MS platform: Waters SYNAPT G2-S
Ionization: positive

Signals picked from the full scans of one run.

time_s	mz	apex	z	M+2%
592	849.688	8.7e2	-	-
592	218.108	8.3e2	-	-
592	717.599	7.5e2	-	-
592	125.071	6.9e2	-	-
592	825.682	6.8e2	-	-
592	349.271	6.4e2	-	-
592	187.094	5.9e2	-	-
592	216.128	5.7e2	-	-
592	760.648	5.2e2	-	-
592	151.097	4.7e2	-	-
592	759.657	4.4e2	-	-
592	802.663	4.2e2	-	-
592	164.118	4.0e2	-	-
592	830.700	3.7e2	-	-
592	153.114	3.6e2	-	-
592	289.126	3.4e2	-	-
592	221.162	3.4e2	-	-
592	768.698	3.2e2	-	-
592	257.100	2.9e2	-	-
592	309.166	2.9e2	-	-
592	817.680	2.2e2	-	-
596	787.616	1.6e3	-	-
596	773.652	1.4e3	1	-
596	331.209	9.0e2	-	-
596	769.633	8.8e2	-	-
596	746.634	7.1e2	-	-
596	137.108	6.9e2	-	-
596	239.089	6.0e2	-	-
596	104.071	5.1e2	-	-
596	373.219	4.5e2	-	-
596	263.198	3.7e2	-	-
596	195.123	3.4e2	-	-
596	787.676	3.0e2	-	-
596	848.686	2.7e2	-	-
596	273.131	2.7e2	-	-
596	699.623	2.7e2	-	-
596	389.251	2.7e2	-	-
596	299.147	2.3e2	-	-
596	360.362	1.8e2	-	-
600	158.097	1.0e3	-	-
